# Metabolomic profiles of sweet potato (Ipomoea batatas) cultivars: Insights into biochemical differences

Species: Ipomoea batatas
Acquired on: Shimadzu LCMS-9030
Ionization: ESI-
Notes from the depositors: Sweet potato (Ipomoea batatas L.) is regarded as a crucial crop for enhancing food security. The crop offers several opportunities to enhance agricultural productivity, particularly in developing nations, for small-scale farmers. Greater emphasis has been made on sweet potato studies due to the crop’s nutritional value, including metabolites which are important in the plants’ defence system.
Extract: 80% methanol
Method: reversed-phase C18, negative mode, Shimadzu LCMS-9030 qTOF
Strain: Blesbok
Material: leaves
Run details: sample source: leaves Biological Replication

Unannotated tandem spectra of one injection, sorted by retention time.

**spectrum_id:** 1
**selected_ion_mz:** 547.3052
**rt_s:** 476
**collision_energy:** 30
#Product m/z,rel_int
379.286,1.00
178.884,0.16
193.907,0.15
164.905,0.13
194.915,0.11
250.942,0.08
347.259,0.07
167.011,0.06
210.911,0.06
178.920,0.06
266.936,0.05
249.934,0.05
248.926,0.04
529.167,0.03
279.233,0.03
267.944,0.03
110.985,0.03
379.159,0.03
163.898,0.03
511.155,0.03
252.921,0.03
185.023,0.03
$$$$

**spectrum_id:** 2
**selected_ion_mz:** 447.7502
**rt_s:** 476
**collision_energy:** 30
#Product m/z,rel_int
280.236,1.00
279.233,0.44
185.022,0.02
280.335,0.02
279.348,0.01
110.984,0.01
279.324,0.01
167.011,0.01
$$$$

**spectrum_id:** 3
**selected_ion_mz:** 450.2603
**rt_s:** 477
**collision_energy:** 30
#Product m/z,rel_int
280.236,1.00
282.242,0.77
281.240,0.45
279.232,0.16
187.026,0.08
$$$$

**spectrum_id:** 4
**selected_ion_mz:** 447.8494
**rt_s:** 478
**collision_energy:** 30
#Product m/z,rel_int
280.236,1.00
279.233,0.24
280.344,0.05
185.022,0.02
110.985,0.01
262.227,0.01
280.318,0.01
$$$$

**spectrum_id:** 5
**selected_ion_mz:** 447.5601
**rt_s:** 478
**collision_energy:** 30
#Product m/z,rel_int
279.233,1.00
185.022,0.02
279.350,0.01
$$$$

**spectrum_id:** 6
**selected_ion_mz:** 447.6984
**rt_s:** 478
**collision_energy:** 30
#Product m/z,rel_int
279.233,1.00
280.237,0.39
185.022,0.03
279.329,0.03
279.344,0.02
110.985,0.02
167.011,0.01
261.222,0.01
280.334,0.01
$$$$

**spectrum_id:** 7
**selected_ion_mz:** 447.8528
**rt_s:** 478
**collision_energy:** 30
#Product m/z,rel_int
280.237,1.00
279.233,0.24
280.338,0.03
280.351,0.02
185.022,0.02
110.986,0.01
167.012,0.01
$$$$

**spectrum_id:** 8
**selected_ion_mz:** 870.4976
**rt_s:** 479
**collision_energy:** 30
#Product m/z,rel_int
447.251,1.00
279.233,0.79
448.256,0.72
185.022,0.71
421.236,0.52
422.241,0.48
280.237,0.39
253.218,0.19
254.221,0.11
$$$$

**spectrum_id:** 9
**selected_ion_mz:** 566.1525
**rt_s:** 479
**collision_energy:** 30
#Product m/z,rel_int
193.908,1.00
530.171,0.31
249.932,0.24
177.912,0.21
235.918,0.15
441.154,0.13
163.897,0.09
194.914,0.08
279.231,0.05
$$$$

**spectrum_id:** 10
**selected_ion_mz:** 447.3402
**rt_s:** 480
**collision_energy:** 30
#Product m/z,rel_int
279.233,1.00
185.022,0.02
110.985,0.01
$$$$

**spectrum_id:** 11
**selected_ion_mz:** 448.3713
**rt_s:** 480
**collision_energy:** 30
#Product m/z,rel_int
280.236,1.00
279.233,0.22
280.347,0.05
185.022,0.02
110.985,0.01
262.227,0.01
$$$$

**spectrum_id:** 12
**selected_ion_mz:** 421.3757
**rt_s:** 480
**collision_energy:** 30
#Product m/z,rel_int
185.022,1.00
110.985,0.41
152.995,0.09
253.217,0.06
167.011,0.01
185.114,0.01
185.105,0.01
$$$$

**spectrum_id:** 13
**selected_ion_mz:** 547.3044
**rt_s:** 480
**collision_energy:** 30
#Product m/z,rel_int
379.286,1.00
193.908,0.21
164.905,0.18
194.915,0.17
167.012,0.13
178.884,0.13
250.943,0.09
210.910,0.07
178.921,0.07
266.938,0.06
529.167,0.06
279.233,0.05
347.259,0.05
110.985,0.05
249.932,0.05
379.160,0.05
267.945,0.04
219.924,0.04
248.925,0.04
164.995,0.04
379.410,0.04
177.912,0.03
$$$$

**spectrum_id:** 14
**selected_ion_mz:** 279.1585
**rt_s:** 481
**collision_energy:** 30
#Product m/z,rel_int
179.151,1.00
$$$$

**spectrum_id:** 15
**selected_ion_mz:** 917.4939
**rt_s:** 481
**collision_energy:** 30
#Product m/z,rel_int
447.252,1.00
917.494,0.54
279.233,0.50
749.479,0.03
447.353,0.02
$$$$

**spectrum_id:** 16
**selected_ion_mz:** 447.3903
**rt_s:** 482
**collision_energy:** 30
#Product m/z,rel_int
279.233,1.00
185.022,0.02
167.011,0.01
110.985,0.01
$$$$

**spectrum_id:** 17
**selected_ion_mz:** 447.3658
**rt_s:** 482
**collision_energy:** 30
#Product m/z,rel_int
279.233,1.00
185.022,0.02
167.011,0.02
110.985,0.01
$$$$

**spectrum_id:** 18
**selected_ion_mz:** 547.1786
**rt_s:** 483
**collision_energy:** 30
#Product m/z,rel_int
379.285,1.00
194.916,0.23
193.908,0.21
178.884,0.21
164.905,0.15
547.177,0.15
167.011,0.13
347.258,0.10
266.938,0.08
250.942,0.06
210.911,0.06
249.933,0.06
529.169,0.06
267.944,0.05
185.023,0.05
110.986,0.05
511.155,0.05
178.920,0.05
236.924,0.03
279.234,0.03
252.923,0.03
163.897,0.03
$$$$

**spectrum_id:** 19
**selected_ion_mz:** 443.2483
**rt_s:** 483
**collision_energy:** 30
#Product m/z,rel_int
359.154,1.00
427.217,0.51
118.589,0.02
271.257,0.02
$$$$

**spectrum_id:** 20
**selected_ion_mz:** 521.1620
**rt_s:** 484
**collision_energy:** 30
#Product m/z,rel_int
164.905,1.00
193.907,0.95
178.884,0.63
250.941,0.45
521.165,0.39
194.915,0.38
266.937,0.36
210.910,0.27
248.924,0.24
236.925,0.21
178.920,0.20
249.932,0.20
180.898,0.17
162.923,0.16
309.154,0.16
437.132,0.14
110.985,0.12
116.926,0.12
219.926,0.11
164.995,0.10
$$$$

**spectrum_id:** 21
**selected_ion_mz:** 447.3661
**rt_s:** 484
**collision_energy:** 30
#Product m/z,rel_int
279.233,1.00
167.011,0.03
185.022,0.02
110.985,0.02
$$$$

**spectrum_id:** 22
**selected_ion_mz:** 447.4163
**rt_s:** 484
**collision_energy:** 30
#Product m/z,rel_int
279.233,1.00
167.011,0.03
185.022,0.02
110.985,0.02
279.350,0.01
$$$$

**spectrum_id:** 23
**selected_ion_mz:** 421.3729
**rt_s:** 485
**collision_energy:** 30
#Product m/z,rel_int
185.022,1.00
110.985,0.41
152.996,0.09
253.217,0.07
167.011,0.06
185.104,0.01
185.114,0.01
$$$$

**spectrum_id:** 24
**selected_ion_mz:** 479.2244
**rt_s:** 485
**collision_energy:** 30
#Product m/z,rel_int
311.295,1.00
359.154,0.77
152.996,0.62
185.021,0.54
$$$$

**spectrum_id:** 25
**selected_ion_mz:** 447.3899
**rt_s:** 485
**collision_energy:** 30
#Product m/z,rel_int
279.233,1.00
167.011,0.05
110.985,0.02
185.022,0.02
279.350,0.01
$$$$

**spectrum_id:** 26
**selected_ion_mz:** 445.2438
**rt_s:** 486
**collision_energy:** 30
#Product m/z,rel_int
361.154,1.00
429.214,0.70
277.219,0.54
360.150,0.17
$$$$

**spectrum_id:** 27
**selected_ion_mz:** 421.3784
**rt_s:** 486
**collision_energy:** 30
#Product m/z,rel_int
185.022,1.00
110.985,0.45
152.996,0.11
167.011,0.10
253.217,0.08
185.114,0.01
185.105,0.01
$$$$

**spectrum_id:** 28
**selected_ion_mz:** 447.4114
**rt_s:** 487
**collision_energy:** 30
#Product m/z,rel_int
279.233,1.00
167.011,0.05
110.985,0.02
185.022,0.02
279.351,0.01
$$$$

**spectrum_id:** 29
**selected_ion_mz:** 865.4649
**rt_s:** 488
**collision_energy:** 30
#Product m/z,rel_int
421.237,1.00
865.465,0.37
253.216,0.28
185.022,0.22
566.567,0.03
$$$$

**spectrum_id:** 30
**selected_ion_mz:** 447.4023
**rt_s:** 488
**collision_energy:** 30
#Product m/z,rel_int
279.233,1.00
167.011,0.05
110.985,0.02
185.022,0.02
$$$$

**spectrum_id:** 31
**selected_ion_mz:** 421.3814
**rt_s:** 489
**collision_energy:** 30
#Product m/z,rel_int
185.022,1.00
110.985,0.43
167.011,0.11
253.218,0.09
152.995,0.09
185.114,0.01
185.104,0.01
185.124,0.01
$$$$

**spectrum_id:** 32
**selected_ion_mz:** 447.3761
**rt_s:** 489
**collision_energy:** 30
#Product m/z,rel_int
279.233,1.00
167.011,0.05
110.985,0.03
185.022,0.02
279.349,0.02
$$$$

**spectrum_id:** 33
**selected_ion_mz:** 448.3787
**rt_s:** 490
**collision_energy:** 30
#Product m/z,rel_int
280.236,1.00
279.233,0.25
167.011,0.05
280.334,0.04
110.985,0.02
280.351,0.02
185.022,0.02
168.015,0.02
279.338,0.01
$$$$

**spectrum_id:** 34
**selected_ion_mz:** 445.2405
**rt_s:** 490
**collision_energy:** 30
#Product m/z,rel_int
361.152,1.00
277.218,0.81
429.216,0.56
360.158,0.14
240.297,0.05
$$$$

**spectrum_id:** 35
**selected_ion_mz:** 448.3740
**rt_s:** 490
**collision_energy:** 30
#Product m/z,rel_int
280.237,1.00
279.233,0.25
167.011,0.07
280.345,0.03
280.327,0.03
110.986,0.03
185.022,0.02
168.015,0.01
262.228,0.01
280.193,0.01
$$$$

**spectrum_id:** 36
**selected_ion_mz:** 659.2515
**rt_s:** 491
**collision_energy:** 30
#Product m/z,rel_int
537.231,1.00
581.218,0.60
613.244,0.18
171.005,0.14
255.235,0.11
$$$$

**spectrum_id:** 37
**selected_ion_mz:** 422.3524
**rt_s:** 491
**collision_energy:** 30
#Product m/z,rel_int
185.022,1.00
110.985,0.55
186.025,0.26
167.011,0.18
152.996,0.13
254.221,0.10
153.998,0.03
168.015,0.03
184.882,0.02
185.094,0.02
253.215,0.02
185.124,0.01
186.096,0.01
185.075,0.01
$$$$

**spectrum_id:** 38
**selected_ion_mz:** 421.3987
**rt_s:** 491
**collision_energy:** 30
#Product m/z,rel_int
185.022,1.00
110.985,0.45
167.011,0.15
253.217,0.09
152.996,0.09
185.092,0.02
185.113,0.01
185.105,0.01
$$$$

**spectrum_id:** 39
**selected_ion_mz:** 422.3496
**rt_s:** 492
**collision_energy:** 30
#Product m/z,rel_int
185.022,1.00
110.985,0.51
186.025,0.32
167.011,0.17
152.996,0.15
254.222,0.11
168.016,0.06
111.986,0.04
253.217,0.03
185.979,0.03
154.000,0.02
185.105,0.02
185.094,0.02
186.100,0.01
185.125,0.01
$$$$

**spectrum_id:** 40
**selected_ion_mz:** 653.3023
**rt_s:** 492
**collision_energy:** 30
#Product m/z,rel_int
653.303,1.00
152.203,0.02
167.908,0.02
$$$$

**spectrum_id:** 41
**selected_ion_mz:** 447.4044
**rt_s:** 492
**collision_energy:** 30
#Product m/z,rel_int
279.233,1.00
167.011,0.07
110.985,0.02
185.022,0.02
279.332,0.02
$$$$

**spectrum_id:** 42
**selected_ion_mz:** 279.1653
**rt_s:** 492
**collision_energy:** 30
#Product m/z,rel_int
199.792,1.00
$$$$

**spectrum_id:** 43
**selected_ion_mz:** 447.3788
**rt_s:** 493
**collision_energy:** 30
#Product m/z,rel_int
279.233,1.00
167.011,0.07
110.985,0.02
185.022,0.02
279.333,0.01
$$$$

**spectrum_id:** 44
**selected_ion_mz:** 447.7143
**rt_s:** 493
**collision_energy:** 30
#Product m/z,rel_int
280.236,1.00
279.233,0.74
167.011,0.10
185.022,0.05
110.984,0.04
280.349,0.03
262.226,0.02
279.309,0.02
$$$$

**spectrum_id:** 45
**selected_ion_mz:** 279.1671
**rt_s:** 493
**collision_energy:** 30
#Product m/z,rel_int
213.866,1.00
$$$$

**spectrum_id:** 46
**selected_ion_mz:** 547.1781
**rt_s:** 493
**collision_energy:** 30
#Product m/z,rel_int
379.286,1.00
193.907,0.91
164.904,0.62
194.914,0.29
163.894,0.16
347.264,0.15
110.984,0.14
412.072,0.12
345.155,0.11
$$$$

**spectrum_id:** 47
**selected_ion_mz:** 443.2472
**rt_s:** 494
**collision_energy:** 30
#Product m/z,rel_int
359.154,1.00
427.217,0.49
359.811,0.04
428.584,0.04
$$$$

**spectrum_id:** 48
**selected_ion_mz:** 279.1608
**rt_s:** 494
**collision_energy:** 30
#Product m/z,rel_int
134.839,1.00
$$$$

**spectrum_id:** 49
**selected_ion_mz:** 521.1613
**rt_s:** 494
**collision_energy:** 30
#Product m/z,rel_int
193.907,1.00
164.905,0.61
194.917,0.38
521.163,0.31
250.942,0.28
178.922,0.19
236.925,0.17
116.928,0.14
206.912,0.13
180.903,0.12
110.985,0.11
$$$$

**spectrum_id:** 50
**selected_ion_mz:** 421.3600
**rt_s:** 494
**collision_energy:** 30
#Product m/z,rel_int
185.022,1.00
110.985,0.45
167.011,0.17
253.218,0.11
152.995,0.09
185.114,0.01
185.104,0.01
185.124,0.01
185.095,0.01
$$$$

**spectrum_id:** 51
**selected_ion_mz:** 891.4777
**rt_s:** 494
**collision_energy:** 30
#Product m/z,rel_int
447.253,1.00
421.236,0.55
891.479,0.55
185.021,0.39
279.233,0.28
625.720,0.09
277.915,0.05
$$$$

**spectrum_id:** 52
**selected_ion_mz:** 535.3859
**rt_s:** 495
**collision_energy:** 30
#Product m/z,rel_int
489.381,1.00
$$$$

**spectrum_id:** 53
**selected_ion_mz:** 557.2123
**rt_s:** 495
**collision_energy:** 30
#Product m/z,rel_int
185.022,1.00
421.240,0.45
253.218,0.40
$$$$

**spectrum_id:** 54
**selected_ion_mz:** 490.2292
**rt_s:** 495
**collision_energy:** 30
#Product m/z,rel_int
185.023,1.00
186.026,0.49
428.219,0.24
360.153,0.24
$$$$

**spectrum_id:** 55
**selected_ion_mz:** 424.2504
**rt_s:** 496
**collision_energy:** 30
#Product m/z,rel_int
256.236,1.00
$$$$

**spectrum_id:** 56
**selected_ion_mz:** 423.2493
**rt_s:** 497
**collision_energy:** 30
#Product m/z,rel_int
255.233,1.00
185.022,0.05
187.027,0.03
110.985,0.03
186.027,0.02
255.310,0.01
255.320,0.01
236.980,0.01
$$$$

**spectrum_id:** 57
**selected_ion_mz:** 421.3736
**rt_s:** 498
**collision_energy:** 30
#Product m/z,rel_int
185.022,1.00
110.985,0.42
167.011,0.15
253.216,0.07
152.995,0.07
185.094,0.02
185.114,0.02
110.957,0.02
185.105,0.01
$$$$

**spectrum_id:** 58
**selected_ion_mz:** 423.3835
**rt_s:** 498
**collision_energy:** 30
#Product m/z,rel_int
255.233,1.00
185.022,0.02
255.319,0.01
110.985,0.01
$$$$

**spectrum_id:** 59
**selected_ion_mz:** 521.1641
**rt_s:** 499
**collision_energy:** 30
#Product m/z,rel_int
164.905,1.00
255.232,0.98
250.941,0.48
193.907,0.36
178.924,0.30
248.928,0.27
180.897,0.24
194.917,0.22
$$$$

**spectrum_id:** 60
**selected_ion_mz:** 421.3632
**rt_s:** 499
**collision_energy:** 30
#Product m/z,rel_int
185.022,1.00
110.985,0.47
167.011,0.15
152.996,0.15
253.218,0.12
185.193,0.03
185.214,0.02
185.105,0.02
185.093,0.02
184.915,0.02
184.881,0.02
185.885,0.01
184.897,0.01
111.051,0.01
185.899,0.01
185.850,0.01
186.010,0.01
185.075,0.01
186.050,0.01
$$$$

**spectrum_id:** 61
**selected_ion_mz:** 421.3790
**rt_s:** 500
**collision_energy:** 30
#Product m/z,rel_int
185.022,1.00
110.985,0.45
167.010,0.15
253.218,0.11
152.995,0.08
185.114,0.02
185.104,0.01
185.095,0.01
$$$$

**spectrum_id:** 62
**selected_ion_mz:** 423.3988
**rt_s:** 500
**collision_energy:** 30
#Product m/z,rel_int
255.233,1.00
185.023,0.02
110.985,0.01
$$$$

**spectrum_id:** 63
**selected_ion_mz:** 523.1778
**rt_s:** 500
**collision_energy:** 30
#Product m/z,rel_int
178.884,1.00
193.909,0.73
194.916,0.70
164.906,0.63
523.177,0.48
266.938,0.35
342.890,0.19
101.109,0.16
$$$$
